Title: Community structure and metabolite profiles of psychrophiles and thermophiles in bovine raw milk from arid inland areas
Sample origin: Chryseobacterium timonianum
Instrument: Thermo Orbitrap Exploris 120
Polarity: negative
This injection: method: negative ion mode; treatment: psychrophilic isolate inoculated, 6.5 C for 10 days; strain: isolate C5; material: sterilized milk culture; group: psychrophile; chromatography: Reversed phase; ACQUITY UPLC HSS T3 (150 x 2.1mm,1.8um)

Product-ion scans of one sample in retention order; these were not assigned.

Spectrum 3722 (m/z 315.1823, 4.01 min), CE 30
mz,intensity
51.899,282
83.050,926
91.088,282
116.929,492
145.052,605
187.135,999
204.811,344
315.184,758

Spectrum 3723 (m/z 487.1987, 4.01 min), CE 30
mz,intensity
152.006,140
227.219,172
376.770,152
384.291,149
487.200,999

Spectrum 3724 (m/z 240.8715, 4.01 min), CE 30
mz,intensity
106.259,189
113.286,178
240.872,999

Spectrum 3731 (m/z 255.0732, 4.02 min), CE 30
mz,intensity
79.072,347
97.939,357
150.062,363
233.000,366
237.872,999
255.070,375

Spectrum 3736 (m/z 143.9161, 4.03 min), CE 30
mz,intensity
99.926,999
100.926,26
143.916,316

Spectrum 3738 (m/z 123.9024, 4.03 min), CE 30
mz,intensity
46.596,66
48.108,85
70.837,69
94.030,135
95.559,67
95.673,65
123.903,999

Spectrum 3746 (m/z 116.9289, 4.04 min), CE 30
mz,intensity
73.030,10
99.926,19
116.929,999

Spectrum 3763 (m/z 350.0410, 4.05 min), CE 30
mz,intensity
73.734,958
78.745,999
108.856,859
122.330,819
130.921,877
141.397,802
174.257,733
181.152,864
216.698,878

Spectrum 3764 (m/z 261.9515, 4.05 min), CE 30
mz,intensity
60.998,353
181.001,363
181.994,999
191.094,371

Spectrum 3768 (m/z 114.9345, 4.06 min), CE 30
mz,intensity
57.784,56
114.935,999

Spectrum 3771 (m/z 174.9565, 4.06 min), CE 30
mz,intensity
44.998,231
112.049,45
118.967,79
130.059,59
146.962,999
174.957,101

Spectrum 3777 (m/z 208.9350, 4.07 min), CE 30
mz,intensity
51.051,949
110.058,999
166.879,968

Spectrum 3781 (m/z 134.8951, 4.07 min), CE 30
mz,intensity
134.048,55
134.867,63
134.895,999
134.938,5
135.032,25
135.046,36

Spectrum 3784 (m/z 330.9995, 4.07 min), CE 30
mz,intensity
58.326,851
61.264,919
71.834,919
155.853,923
191.115,947
195.960,963
239.458,999

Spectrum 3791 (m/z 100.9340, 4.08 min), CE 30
mz,intensity
57.035,116
59.014,186
73.030,479
100.934,999

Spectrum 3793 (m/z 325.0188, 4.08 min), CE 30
mz,intensity
61.463,932
102.108,956
187.092,999
211.794,922

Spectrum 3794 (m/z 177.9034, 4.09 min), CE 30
mz,intensity
48.343,284
63.213,332
74.635,325
85.459,267
112.481,285
177.904,999

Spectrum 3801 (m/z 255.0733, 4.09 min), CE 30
mz,intensity
50.953,427
87.009,387
156.846,456
237.870,999
255.071,567

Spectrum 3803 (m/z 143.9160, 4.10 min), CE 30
mz,intensity
87.039,51
99.926,999
143.917,268

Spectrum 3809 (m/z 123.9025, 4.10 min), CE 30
mz,intensity
40.439,73
40.889,92
61.121,85
72.829,77
73.244,80
94.030,95
123.902,999

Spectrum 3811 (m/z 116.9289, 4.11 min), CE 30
mz,intensity
73.030,11
99.926,19
116.929,999

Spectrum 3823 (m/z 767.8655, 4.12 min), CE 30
mz,intensity
83.146,898
88.494,835
90.276,848
93.442,999
422.931,956

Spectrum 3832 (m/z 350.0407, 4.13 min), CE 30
mz,intensity
61.988,862
87.684,840
132.232,999

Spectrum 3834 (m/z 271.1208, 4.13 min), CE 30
mz,intensity
51.623,298
65.837,286
74.341,379
85.474,263
93.849,320
122.062,999
122.072,410
200.263,295
246.534,309
271.121,666

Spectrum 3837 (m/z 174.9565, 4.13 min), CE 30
mz,intensity
44.998,271
112.049,48
118.967,143
130.060,49
146.962,999
167.122,34
174.958,74

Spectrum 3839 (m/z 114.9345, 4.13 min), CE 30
mz,intensity
65.562,69
69.834,63
72.333,61
73.064,61
89.272,65
114.935,999

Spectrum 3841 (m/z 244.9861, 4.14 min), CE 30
mz,intensity
54.723,65
82.276,62
147.796,66
154.948,181
180.990,999
216.971,152

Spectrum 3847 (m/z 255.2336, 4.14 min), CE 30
mz,intensity
85.377,257
100.718,300
106.032,276
159.170,250
255.235,999

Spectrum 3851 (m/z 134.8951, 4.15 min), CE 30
mz,intensity
134.048,45
134.867,67
134.895,999
134.938,6
135.032,21
135.046,25

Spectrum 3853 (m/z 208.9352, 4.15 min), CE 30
mz,intensity
55.153,999
65.487,869
70.831,851
74.693,977
75.819,944
176.665,933

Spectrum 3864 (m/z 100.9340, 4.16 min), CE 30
mz,intensity
57.035,103
59.014,144
73.030,341
100.934,999

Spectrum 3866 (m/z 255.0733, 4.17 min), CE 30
mz,intensity
61.886,397
88.059,480
98.026,446
237.871,999

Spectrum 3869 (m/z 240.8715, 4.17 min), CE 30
mz,intensity
71.209,332
101.475,328
240.872,999

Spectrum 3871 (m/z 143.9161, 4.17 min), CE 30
mz,intensity
99.926,999
100.926,22
143.916,275

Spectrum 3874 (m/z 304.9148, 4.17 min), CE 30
mz,intensity
55.318,186
67.313,180
84.899,186
116.252,186
146.962,448
174.958,999
188.768,191

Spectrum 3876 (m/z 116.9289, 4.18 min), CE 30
mz,intensity
73.030,11
99.926,20
116.929,999

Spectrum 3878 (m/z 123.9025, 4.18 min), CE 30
mz,intensity
105.992,67
123.902,999

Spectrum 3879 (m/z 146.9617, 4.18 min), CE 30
mz,intensity
40.625,237
42.274,281
44.565,276
44.998,437
59.491,252
102.934,364
118.967,999

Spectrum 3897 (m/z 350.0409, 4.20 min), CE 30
mz,intensity
50.168,608
54.858,728
61.989,999
62.112,748
116.930,761
130.571,596

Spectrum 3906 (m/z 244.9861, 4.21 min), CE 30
mz,intensity
87.010,42
154.948,94
180.990,999
227.156,94

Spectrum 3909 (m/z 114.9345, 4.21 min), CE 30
mz,intensity
48.863,51
51.207,57
61.047,53
114.935,999

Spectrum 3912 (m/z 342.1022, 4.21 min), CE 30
mz,intensity
116.929,999
175.058,277
280.104,301
324.092,875
342.103,429

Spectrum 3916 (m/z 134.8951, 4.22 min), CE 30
mz,intensity
134.048,49
134.867,67
134.895,999
134.921,5
135.032,23
135.046,19

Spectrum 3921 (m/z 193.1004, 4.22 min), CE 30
mz,intensity
62.964,37
80.975,383
102.934,39
130.940,71
138.023,28
146.824,26
174.901,401
175.040,34
175.906,31
193.101,999

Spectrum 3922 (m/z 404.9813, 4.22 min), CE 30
mz,intensity
74.706,951
88.321,997
105.866,862
210.173,999
299.469,969

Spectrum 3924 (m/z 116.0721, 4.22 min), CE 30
mz,intensity
99.926,824
116.072,999

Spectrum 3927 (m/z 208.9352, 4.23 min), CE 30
mz,intensity
53.110,913
60.642,786
61.043,791
75.337,773
80.087,781
94.787,816
144.724,999

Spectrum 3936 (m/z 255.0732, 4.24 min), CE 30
mz,intensity
69.969,545
86.902,569
142.014,503
150.936,502
191.841,649
237.150,662
237.870,999

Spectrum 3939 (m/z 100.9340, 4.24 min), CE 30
mz,intensity
57.035,99
59.014,160
73.030,331
100.934,999

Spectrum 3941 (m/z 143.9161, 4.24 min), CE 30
mz,intensity
71.014,22
99.926,999
100.926,23
100.934,32
143.916,271

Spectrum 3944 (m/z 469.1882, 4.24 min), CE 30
mz,intensity
68.911,227
107.090,215
191.008,220
290.734,241
335.812,220
411.112,489
426.135,456
427.141,297
439.179,359
469.191,999

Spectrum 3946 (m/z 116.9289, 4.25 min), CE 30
mz,intensity
73.030,11
99.926,21
116.929,999

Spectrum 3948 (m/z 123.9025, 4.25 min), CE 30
mz,intensity
94.031,172
95.124,118
123.902,999

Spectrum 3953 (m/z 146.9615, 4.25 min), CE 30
mz,intensity
49.930,249
54.392,236
102.934,497
118.967,999

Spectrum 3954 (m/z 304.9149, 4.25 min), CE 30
mz,intensity
68.917,154
146.962,293
174.957,999
177.148,145
214.910,146
297.712,162

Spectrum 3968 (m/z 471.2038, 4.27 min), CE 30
mz,intensity
67.344,89
97.567,90
149.272,101
321.264,106
456.176,108
471.204,999

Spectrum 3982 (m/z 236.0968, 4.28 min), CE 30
mz,intensity
61.438,456
61.712,499
106.235,496
121.606,453
196.988,500
236.096,999

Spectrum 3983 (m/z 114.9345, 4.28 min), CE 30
mz,intensity
41.021,56
69.144,72
82.972,55
103.529,63
114.935,999

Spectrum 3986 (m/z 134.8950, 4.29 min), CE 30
mz,intensity
92.025,7
134.895,999

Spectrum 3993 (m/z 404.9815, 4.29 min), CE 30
mz,intensity
52.794,999
53.662,896
54.489,993
61.742,940
67.253,880
84.139,967

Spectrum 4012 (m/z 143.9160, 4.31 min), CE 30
mz,intensity
56.178,76
68.875,75
99.926,999
110.786,72
127.211,71
143.916,321

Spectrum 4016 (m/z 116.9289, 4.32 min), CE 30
mz,intensity
73.030,13
99.926,21
116.929,999

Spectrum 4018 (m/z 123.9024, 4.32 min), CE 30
mz,intensity
86.920,115
94.030,234
123.902,999

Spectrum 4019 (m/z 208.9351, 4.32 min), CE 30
mz,intensity
73.117,999
178.235,957

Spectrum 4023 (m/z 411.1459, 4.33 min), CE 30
mz,intensity
190.245,128
381.101,137
396.123,274
411.147,999

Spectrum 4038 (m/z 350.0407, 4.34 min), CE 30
mz,intensity
55.020,586
59.827,592
61.989,999
69.605,596
116.929,567
157.444,644

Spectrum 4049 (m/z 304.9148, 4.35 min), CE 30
mz,intensity
50.761,286
63.598,277
71.199,301
88.444,298
96.553,274
146.961,564
157.508,283
174.957,999

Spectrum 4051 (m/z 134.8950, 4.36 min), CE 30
mz,intensity
134.026,7
134.048,73
134.868,60
134.895,999
134.938,6
135.032,25
135.046,18

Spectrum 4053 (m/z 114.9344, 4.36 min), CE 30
mz,intensity
52.456,63
93.416,64
97.262,65
114.935,999

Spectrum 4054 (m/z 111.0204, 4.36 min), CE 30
mz,intensity
41.273,130
41.999,241
111.020,999

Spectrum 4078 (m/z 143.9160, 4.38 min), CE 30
mz,intensity
75.945,68
99.926,999
143.917,255

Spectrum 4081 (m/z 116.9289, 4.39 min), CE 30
mz,intensity
73.030,13
99.926,20
116.929,999

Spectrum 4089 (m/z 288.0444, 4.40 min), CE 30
mz,intensity
64.898,29
154.948,999
155.948,180
156.944,47
174.957,78

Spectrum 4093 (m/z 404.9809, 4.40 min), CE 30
mz,intensity
63.345,784
90.248,799
109.950,809
110.295,873
163.509,999
166.515,822

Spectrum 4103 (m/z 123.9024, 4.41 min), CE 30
mz,intensity
61.884,106
81.713,112
94.030,228
123.903,999

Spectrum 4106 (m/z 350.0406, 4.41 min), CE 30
mz,intensity
55.952,113
61.989,999
116.929,491
176.063,124
275.803,110

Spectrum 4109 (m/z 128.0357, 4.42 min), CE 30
mz,intensity
88.090,240
128.036,999

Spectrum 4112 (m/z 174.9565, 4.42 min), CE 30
mz,intensity
44.998,228
112.049,49
118.967,101
130.060,64
146.962,999
174.956,80

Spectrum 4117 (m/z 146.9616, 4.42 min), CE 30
mz,intensity
40.864,294
44.999,566
47.069,251
56.529,268
86.765,286
92.672,292
118.966,999

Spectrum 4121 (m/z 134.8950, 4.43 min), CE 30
mz,intensity
134.048,55
134.868,56
134.895,999
134.938,5
135.031,19
135.046,15

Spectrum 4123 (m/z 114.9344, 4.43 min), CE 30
mz,intensity
71.014,59
102.988,58
114.935,999

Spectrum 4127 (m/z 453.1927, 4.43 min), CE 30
mz,intensity
66.422,964
97.801,999
127.434,848
133.005,928

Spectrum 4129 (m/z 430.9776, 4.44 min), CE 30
mz,intensity
58.566,276
71.992,291
116.929,999
295.137,316

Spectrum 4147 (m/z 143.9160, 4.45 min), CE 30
mz,intensity
93.983,101
99.926,999
100.934,91
143.917,354

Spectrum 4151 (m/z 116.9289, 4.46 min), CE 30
mz,intensity
73.030,10
99.926,19
116.929,999

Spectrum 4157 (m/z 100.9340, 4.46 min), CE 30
mz,intensity
56.993,47
57.035,117
59.014,125
73.030,387
100.934,999

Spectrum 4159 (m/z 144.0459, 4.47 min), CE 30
mz,intensity
50.973,77
72.039,73
73.021,75
99.926,999
144.046,942

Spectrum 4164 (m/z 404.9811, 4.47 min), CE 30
mz,intensity
61.893,927
72.432,928
170.076,790
179.559,999
371.338,843

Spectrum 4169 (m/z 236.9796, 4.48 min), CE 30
mz,intensity
61.413,248
109.427,204
139.928,244
179.909,237
208.376,240
236.982,999

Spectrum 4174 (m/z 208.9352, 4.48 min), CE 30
mz,intensity
64.002,554
76.970,999
161.474,705

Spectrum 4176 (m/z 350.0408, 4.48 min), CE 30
mz,intensity
61.988,999
116.929,536
120.976,86
123.894,95

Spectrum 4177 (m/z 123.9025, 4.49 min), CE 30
mz,intensity
62.953,112
94.030,149
95.104,111
123.903,999

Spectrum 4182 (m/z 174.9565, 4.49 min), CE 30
mz,intensity
41.038,41
44.998,234
76.881,40
112.049,65
118.967,69
130.059,54
146.962,999
174.957,87

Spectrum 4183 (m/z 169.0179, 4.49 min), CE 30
mz,intensity
41.999,481
115.981,152
125.025,773
126.012,999
169.015,708

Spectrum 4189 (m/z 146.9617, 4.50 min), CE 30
mz,intensity
44.998,553
59.035,344
102.934,678
118.967,999

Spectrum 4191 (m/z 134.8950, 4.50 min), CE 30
mz,intensity
134.048,50
134.868,49
134.895,999
134.921,6
135.032,17
135.046,16

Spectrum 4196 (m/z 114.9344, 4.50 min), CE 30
mz,intensity
59.014,20
71.014,32
71.051,28
97.932,19
102.989,31
114.935,999

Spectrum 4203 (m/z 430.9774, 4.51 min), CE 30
mz,intensity
116.929,999
194.907,331
206.099,274
284.152,369

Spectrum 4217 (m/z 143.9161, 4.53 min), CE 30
mz,intensity
74.964,72
94.929,69
99.926,999
143.916,293

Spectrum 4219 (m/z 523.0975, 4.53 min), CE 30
mz,intensity
137.118,475
209.035,465
299.052,714
319.061,999

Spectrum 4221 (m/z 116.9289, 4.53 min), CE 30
mz,intensity
73.030,9
99.926,22
116.929,999

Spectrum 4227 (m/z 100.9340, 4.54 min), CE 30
mz,intensity
57.035,62
59.014,107
73.030,289
100.934,999

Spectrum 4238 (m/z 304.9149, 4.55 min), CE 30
mz,intensity
53.446,281
57.581,242
146.962,293
174.957,999
247.597,219
248.893,239

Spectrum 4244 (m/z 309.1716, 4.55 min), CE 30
mz,intensity
99.009,308
149.089,227
246.956,999
262.952,442
264.968,442
272.973,470
279.955,939
280.957,303
290.984,510
291.989,242

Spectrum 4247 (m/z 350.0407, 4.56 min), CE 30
mz,intensity
66.340,585
67.371,562
82.599,574
82.605,521
116.929,999
151.041,817
267.550,584

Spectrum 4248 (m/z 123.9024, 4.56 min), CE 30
mz,intensity
41.034,76
94.030,98
123.902,999

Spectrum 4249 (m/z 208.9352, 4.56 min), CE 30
mz,intensity
65.018,475
74.945,549
76.971,999
191.057,958

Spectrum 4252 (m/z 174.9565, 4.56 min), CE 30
mz,intensity
44.998,291
112.049,47
118.967,95
130.060,48
146.962,999
174.957,61

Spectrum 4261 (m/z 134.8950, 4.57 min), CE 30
mz,intensity
134.048,42
134.868,61
134.895,999
135.031,15
135.046,11

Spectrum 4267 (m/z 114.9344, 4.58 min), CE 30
mz,intensity
108.395,52
109.135,55
110.835,42
111.183,40
114.935,999

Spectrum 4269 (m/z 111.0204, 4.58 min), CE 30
mz,intensity
41.999,329
111.020,999

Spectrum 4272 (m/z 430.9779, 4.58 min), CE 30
mz,intensity
52.634,202
58.412,201
95.249,232
116.929,999
172.310,204
186.462,185
194.908,392
225.165,190

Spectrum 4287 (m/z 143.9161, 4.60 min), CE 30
mz,intensity
99.926,999
109.061,66
143.916,284

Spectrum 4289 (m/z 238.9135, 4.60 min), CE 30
mz,intensity
51.191,485
71.838,484
116.929,952
121.790,456
183.472,451
194.907,999

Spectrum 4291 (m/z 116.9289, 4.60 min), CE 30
mz,intensity
73.030,9
99.926,19
116.929,999

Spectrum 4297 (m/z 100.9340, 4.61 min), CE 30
mz,intensity
57.035,48
59.014,64
73.030,196
100.934,999

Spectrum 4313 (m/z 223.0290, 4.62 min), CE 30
mz,intensity
52.251,123
57.473,121
61.224,135
80.578,107
87.074,121
153.078,105
223.030,999

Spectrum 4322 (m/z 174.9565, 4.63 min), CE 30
mz,intensity
44.998,226
65.031,43
77.896,39
82.936,37
112.049,43
118.967,70
130.060,51
146.962,999
174.957,70
